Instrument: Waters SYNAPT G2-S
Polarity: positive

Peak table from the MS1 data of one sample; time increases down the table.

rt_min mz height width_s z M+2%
2.28 379.020 1.4e3 11 - -
2.28 240.993 1.2e3 5 - -
2.28 229.019 1.1e3 7 - -
2.28 178.034 6.3e2 18 - -
2.28 174.990 4.3e2 23 - -
2.28 324.970 4.2e2 8 - -
2.30 172.988 2.3e3 11 - -
2.30 273.031 2.0e3 5 - -
2.30 240.973 9.7e2 10 - -
2.30 201.060 9.1e2 12 - -
2.30 207.026 8.8e2 20 - -
2.30 233.086 7.8e2 16 - -
2.30 309.136 7.8e2 10 - -
2.30 171.026 7.4e2 11 - -
2.30 171.150 6.6e2 6 - -
2.30 290.975 6.4e2 16 - -
2.30 375.073 5.6e2 9 - -
2.30 374.056 4.5e2 11 - -
2.30 341.044 3.5e2 9 - -
2.32 330.112 3.8e3 26 1 -
2.32 377.027 2.1e3 9 - -
2.32 173.064 1.9e3 21 - -
2.32 130.029 1.5e3 9 - -
2.32 216.096 1.4e3 5 - -
2.32 162.963 9.4e2 34 - -
2.32 204.002 8.6e2 14 - -
2.32 288.019 6.9e2 13 - -
2.32 302.103 6.6e2 5 - -
2.32 422.937 6.0e2 8 - -
2.32 144.020 5.9e2 38 - -
2.32 137.045 5.5e2 5 - -
2.32 200.091 5.0e2 11 - -
2.32 144.979 4.9e2 18 - -
2.33 260.111 3.2e3 18 - -
2.33 272.110 2.8e3 52 - -
2.33 191.040 1.2e3 12 - -
2.33 185.091 7.1e2 8 - -
2.33 345.062 6.7e2 10 - -
2.33 201.073 4.9e2 9 - -
2.33 413.263 4.4e2 11 - -
2.33 227.017 3.8e2 6 - -
2.35 308.131 4.9e3 17 - -
2.35 281.053 9.9e2 9 - -
2.35 264.026 8.7e2 17 - -
2.35 215.046 6.7e2 32 - -
2.35 185.994 5.0e2 8 - -
2.35 235.073 4.6e2 9 - -
2.35 439.033 4.6e2 16 - -
2.35 273.090 4.5e2 13 - -
2.37 302.989 3.6e3 14 - -
2.37 235.042 2.1e3 10 - -
2.37 281.049 1.3e3 10 - -
2.37 267.101 1.2e3 13 - -
2.37 225.019 9.9e2 14 - -
2.37 234.009 9.0e2 5 - -
2.37 156.020 7.8e2 55 - -
2.37 214.989 7.0e2 13 - -
2.37 115.006 6.5e2 6 - -
2.37 170.070 5.9e2 7 - -
2.37 296.016 5.6e2 11 - -
2.37 244.086 5.1e2 13 - -
2.37 385.025 3.9e2 14 - -
2.37 185.960 3.6e2 12 - -
2.40 205.014 4.0e3 14 - -
2.40 323.089 2.2e3 6 - -
2.40 104.030 1.9e3 10 - -
2.40 235.048 1.8e3 9 - -
2.40 123.020 1.2e3 29 - -
2.40 156.994 9.8e2 8 - -
2.40 257.144 8.9e2 10 - -
2.40 307.071 8.6e2 7 - -
2.40 170.051 8.3e2 12 - -
2.40 185.038 7.8e2 14 - -
2.40 203.020 7.1e2 14 - -
2.40 145.016 7.1e2 30 - -
2.40 385.058 6.3e2 9 - -
2.40 286.124 5.8e2 6 - -
2.40 218.932 5.6e2 10 - -
2.41 140.081 1.9e3 7 - -
2.41 219.070 1.3e3 13 - -
2.41 240.989 1.2e3 8 - -
2.41 287.065 8.0e2 9 - -
2.41 370.972 4.8e2 9 - -
2.41 117.021 4.7e2 12 - -
2.43 240.996 9.0e2 11 - -
2.43 289.083 8.2e2 15 - -
2.43 160.036 8.0e2 17 - -
2.43 273.026 7.9e2 12 - -
2.43 229.024 7.0e2 5 - -
2.43 251.042 6.9e2 35 - -
2.43 348.067 5.5e2 20 - -
2.43 306.985 5.5e2 8 - -
2.43 259.037 4.3e2 11 - -
2.45 234.016 1.4e3 24 - -
2.45 254.160 8.5e2 9 - -
2.45 370.979 8.5e2 16 - -
2.45 187.973 7.8e2 47 - -
2.45 317.081 6.4e2 11 - -
2.45 247.102 5.7e2 7 - -
2.45 148.988 4.6e2 9 - -
2.45 305.953 4.3e2 7 - -
2.45 260.031 4.1e2 9 - -
2.47 279.072 2.0e3 20 - -
2.47 299.974 9.4e2 12 - -
2.47 308.962 9.2e2 27 - -
2.47 188.046 8.4e2 19 - -
2.47 286.087 7.0e2 7 - -
2.47 176.047 6.6e2 4 - -
2.47 384.064 5.2e2 8 - -
2.47 154.980 4.9e2 16 - -
2.47 368.001 4.5e2 8 - -
2.47 208.069 4.2e2 7 - -
2.48 227.048 1.5e3 18 - -
2.48 307.068 1.5e3 11 - -
2.48 223.003 1.2e3 27 - -
2.48 201.003 1.2e3 21 - -
2.48 288.991 1.0e3 11 - -
2.48 301.972 7.3e2 10 - -
2.48 113.059 6.7e2 14 - -
2.48 256.971 5.8e2 9 - -
2.48 210.964 5.2e2 18 - -
2.48 276.024 4.9e2 14 - -
2.48 184.949 3.7e2 10 - -
2.50 263.094 2.4e3 18 1 -
2.50 287.070 1.8e3 17 - -
2.50 209.005 1.6e3 13 - -
2.50 257.058 1.5e3 13 - -
2.50 436.053 1.5e3 11 - -
2.50 321.121 1.3e3 9 - -
2.50 382.976 1.2e3 11 - -
2.50 284.107 1.2e3 11 - -
2.50 298.979 1.1e3 18 - -
2.50 315.049 1.1e3 19 - -
2.50 174.969 9.7e2 8 - -
2.50 263.023 9.5e2 11 - -
2.50 155.036 9.1e2 5 - -
2.50 228.956 8.0e2 7 - -
2.50 290.973 7.8e2 19 - -
2.50 300.086 7.5e2 11 - -
2.50 188.983 7.0e2 13 - -
2.50 285.089 6.5e2 11 - -
2.50 255.012 5.2e2 19 - -
2.52 247.046 4.4e3 25 - -
2.52 238.975 3.2e3 26 1 41
2.52 277.057 3.0e3 17 - -
2.52 286.006 2.5e3 21 - -
2.52 184.988 2.0e3 18 - -
2.52 132.025 1.8e3 31 - -
2.52 263.017 1.7e3 18 - -
2.52 194.989 1.5e3 19 - -
2.52 299.978 1.4e3 10 - -
2.52 284.103 1.0e3 12 - -
2.52 300.082 8.3e2 14 - -
2.52 278.004 7.7e2 27 - -
2.52 157.034 7.7e2 19 - -
2.52 169.016 6.7e2 10 - -
2.52 388.981 5.9e2 13 - -
2.52 306.081 5.6e2 8 - -
2.52 420.918 5.3e2 11 - -
2.52 153.989 5.0e2 8 - -
2.52 404.957 5.0e2 6 - -
2.52 267.031 4.8e2 6 - -
2.52 261.024 4.4e2 11 - -
2.53 247.073 3.1e3 16 - -
2.53 221.009 1.5e3 19 - -
2.53 229.063 1.3e3 7 - -
2.53 169.033 1.1e3 12 - -
2.53 287.005 1.0e3 10 - -
2.53 259.043 1.0e3 8 - -
2.53 285.042 1.0e3 21 - -
2.53 172.050 1.0e3 11 - -
2.53 154.039 9.1e2 14 - -
2.53 381.104 8.4e2 11 - -
2.53 349.074 8.1e2 10 - -
2.53 274.005 8.1e2 20 - -
2.53 228.954 7.7e2 7 - -
2.53 377.049 7.2e2 34 - -
2.53 140.040 6.5e2 21 - -
2.53 136.970 5.5e2 12 - -
2.53 273.091 5.0e2 6 - -
2.53 199.052 4.5e2 6 - -
2.53 377.101 4.1e2 6 - -
2.55 112.990 5.4e3 17 - -
2.55 433.073 4.0e3 9 - -
2.55 153.039 4.0e3 16 - -
2.55 295.044 3.6e3 16 1 -
2.55 231.070 3.2e3 18 - -
2.55 321.111 3.1e3 9 - -
2.55 155.088 3.0e3 20 - -
2.55 371.074 2.8e3 11 1 -
2.55 169.043 2.5e3 17 - -
2.55 262.011 2.5e3 23 - -
2.55 196.978 2.5e3 19 - -
2.55 303.099 2.2e3 7 1 -
2.55 169.988 1.8e3 19 - -
2.55 144.957 1.7e3 16 - -
2.55 131.035 1.5e3 11 - -
2.55 249.003 1.4e3 20 - -
2.55 341.067 1.4e3 9 - -
2.55 189.059 1.2e3 22 - -
